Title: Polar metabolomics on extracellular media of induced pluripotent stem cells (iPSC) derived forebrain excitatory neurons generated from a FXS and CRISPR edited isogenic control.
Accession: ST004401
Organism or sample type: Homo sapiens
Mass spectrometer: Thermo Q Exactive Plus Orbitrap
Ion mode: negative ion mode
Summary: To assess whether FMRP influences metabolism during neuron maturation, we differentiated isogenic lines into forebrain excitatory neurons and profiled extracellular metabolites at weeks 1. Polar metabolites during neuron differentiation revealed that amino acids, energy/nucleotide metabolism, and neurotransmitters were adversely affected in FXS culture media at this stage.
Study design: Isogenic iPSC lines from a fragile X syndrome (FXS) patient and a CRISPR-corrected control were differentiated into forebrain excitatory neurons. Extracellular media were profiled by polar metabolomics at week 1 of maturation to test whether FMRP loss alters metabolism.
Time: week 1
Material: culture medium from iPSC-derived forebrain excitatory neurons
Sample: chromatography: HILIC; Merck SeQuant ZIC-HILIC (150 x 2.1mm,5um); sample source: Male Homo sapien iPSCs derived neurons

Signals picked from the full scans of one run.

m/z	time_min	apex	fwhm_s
246.057	7.53	2.7e5	17
292.104	7.54	8.2e6	10
312.909	7.54	3.5e5	13
94.924	7.56	1.1e6	6
89.023	7.56	9.2e5	14
230.103	7.56	2.7e5	11
162.841	7.58	1.8e6	16
164.839	7.58	1.6e6	16
92.927	7.58	1.6e6	14
165.836	7.58	1.5e6	13
132.885	7.58	1.3e6	10
286.912	7.58	8.2e5	13
157.051	7.58	7.8e5	22
136.051	7.58	6.0e5	27
146.866	7.58	4.7e5	12
93.008	7.58	3.5e5	17
172.061	7.58	3.3e5	30
107.024	7.58	3.1e5	22
168.831	7.58	3.1e5	16
172.957	7.58	2.7e5	16
216.088	7.58	2.5e5	22
128.891	7.61	2.9e6	10
96.968	7.61	1.7e6	17
163.839	7.61	1.5e6	19
232.924	7.61	1.0e6	13
98.966	7.61	6.4e5	19
126.935	7.61	4.7e5	164
144.869	7.61	4.5e5	12
152.871	7.61	2.8e5	22
285.046	7.61	1.0e6	12
207.068	7.63	3.7e5	12
142.050	7.63	3.4e5	35
379.115	7.63	3.3e5	9
217.048	7.65	1.4e7	12
280.104	7.65	6.9e6	13
181.071	7.65	2.6e6	13
250.093	7.65	3.9e5	9
284.049	7.65	2.7e5	11
236.077	7.66	3.2e5	13
160.061	7.68	2.0e6	14
124.050	7.68	3.9e5	22
134.894	7.70	4.6e5	30
195.810	7.70	3.1e5	29
197.807	7.73	4.1e5	27
338.063	7.73	3.1e5	10
92.024	7.75	6.1e5	22
108.019	7.75	2.9e5	30
369.121	7.80	3.1e5	12
215.032	7.82	9.8e6	16
176.009	7.82	4.4e5	12
80.964	7.85	4.4e5	14
300.130	7.87	4.1e5	11
89.023	7.89	9.9e5	23
113.023	7.89	4.1e5	10
118.050	7.92	4.8e7	13
74.023	7.92	3.6e6	13
306.100	7.92	6.0e5	10
72.008	7.92	5.9e5	9
298.114	7.92	8.4e6	13
259.091	7.92	2.5e6	11
203.028	7.94	3.5e5	11
290.088	7.95	3.2e5	12
130.050	7.97	1.5e6	6
76.969	7.97	5.5e5	26
93.033	7.97	5.2e5	106
118.045	7.97	3.4e5	10
237.091	7.97	2.6e5	29
130.086	7.99	5.1e6	53
165.040	7.99	1.2e6	14
118.040	7.99	5.0e5	10
295.103	8.04	2.9e5	11
88.039	8.06	3.1e6	7
130.050	8.06	2.5e6	10
101.023	8.06	4.2e5	19
310.115	8.07	6.7e5	10
136.051	8.09	4.2e5	10
179.055	8.11	9.8e5	24
71.012	8.11	4.2e5	13
134.046	8.11	3.4e5	7
331.114	8.13	2.8e5	17
89.023	8.16	1.2e6	42
334.126	8.16	3.3e5	13
154.061	8.18	1.6e7	27
367.105	8.18	3.3e6	20
161.045	8.18	9.4e5	29
366.109	8.18	7.9e5	18
307.115	8.18	4.5e5	13
93.044	8.18	3.4e5	25
101.023	8.21	4.8e5	6
85.028	8.23	3.0e5	32
325.125	8.24	1.0e6	10
113.023	8.25	1.0e6	24
322.113	8.25	7.5e5	17
80.964	8.25	4.0e5	42
131.034	8.25	3.7e5	9
145.061	8.28	1.6e7	16
193.035	8.28	9.2e6	13
127.050	8.28	1.4e6	16
124.006	8.28	9.9e5	16
76.969	8.28	5.3e5	12
131.045	8.28	3.4e5	6
121.028	8.28	2.8e5	69
313.113	8.28	9.8e5	12
118.040	8.30	6.5e5	12
136.051	8.30	4.6e5	12
175.024	8.30	3.7e5	13
167.043	8.35	4.2e5	20
132.056	8.37	1.2e6	4
128.034	8.40	1.6e6	19
266.088	8.42	1.0e6	13
487.179	8.42	9.9e5	10
131.045	8.42	9.4e5	16
146.045	8.42	4.1e5	14
473.163	8.45	2.9e5	10
341.109	8.48	1.0e6	13
496.179	8.50	7.6e5	13
404.105	8.50	2.9e5	13
104.034	8.59	4.8e6	6
76.969	8.59	5.4e5	20
132.056	8.62	1.0e6	6
131.035	8.62	6.3e5	30
91.029	8.62	5.6e5	32
122.035	8.62	4.8e5	30
136.051	8.62	4.4e5	6
446.152	8.66	5.0e5	14
104.034	8.69	1.1e7	4
136.051	8.71	4.3e5	9
134.046	8.71	3.0e5	16
231.060	8.74	2.2e6	13
281.087	8.74	1.2e6	17
105.037	8.76	4.5e5	14
239.040	8.77	2.6e5	29
74.023	8.78	1.9e6	17
151.062	8.78	5.9e5	13
189.012	8.78	4.7e5	16
174.040	8.81	6.4e5	12
130.086	8.88	4.1e6	39
89.023	8.88	8.2e5	7
134.046	8.88	3.0e5	10
112.039	8.88	2.6e5	64
136.043	8.93	3.5e5	9
176.043	9.05	2.6e5	57
130.086	9.10	3.5e6	20
94.979	9.10	2.3e6	123
89.023	9.10	6.2e5	9
76.969	9.10	5.8e5	20
132.056	9.12	9.3e5	13
136.051	9.12	4.4e5	15
126.935	9.12	3.0e5	7
294.083	9.15	1.1e6	12
112.039	9.15	5.1e5	16
108.019	9.20	2.6e5	15
132.056	9.22	1.0e6	7
90.970	9.22	3.3e5	74
126.935	9.22	2.9e5	9
76.969	9.27	5.5e5	7
172.957	9.27	4.3e5	32
103.002	9.34	3.1e5	7
90.970	9.34	2.9e5	32
132.056	9.39	7.2e5	7
101.023	9.41	4.6e5	9
130.086	9.44	3.2e6	6
126.935	9.44	3.4e5	6
239.016	9.44	2.8e5	12
133.013	9.49	5.2e5	12
72.992	9.49	4.0e5	9
80.964	9.49	3.7e5	60
131.034	9.51	1.7e6	9
101.023	9.54	8.2e5	10
85.028	9.54	5.7e5	9
193.025	9.54	4.1e5	13
76.969	9.56	4.4e5	19
89.023	9.58	1.1e6	25
103.002	9.58	1.1e6	22
157.013	9.58	4.9e5	22
410.063	9.58	4.8e5	28
71.012	9.58	3.8e5	9
193.035	9.61	5.1e7	23
387.078	9.61	1.2e6	19
409.060	9.63	3.3e6	29
132.056	9.63	9.4e5	7
85.028	9.63	6.3e5	9
72.992	9.63	6.1e5	6
603.091	9.63	5.6e5	22
395.064	9.64	2.5e6	16
394.068	9.64	6.5e5	16
113.023	9.66	3.8e6	23
131.034	9.66	2.2e6	17
175.024	9.66	1.8e6	23
195.039	9.66	7.7e5	22
163.024	9.66	5.5e5	23
625.086	9.66	4.0e5	22
193.026	9.66	4.0e5	20
133.013	9.68	8.9e5	12
75.007	9.68	3.1e5	29
193.044	9.71	3.1e5	13
114.055	9.73	1.0e6	49
91.029	9.73	4.6e5	16
101.023	9.75	7.5e5	10
130.040	9.75	3.8e5	41
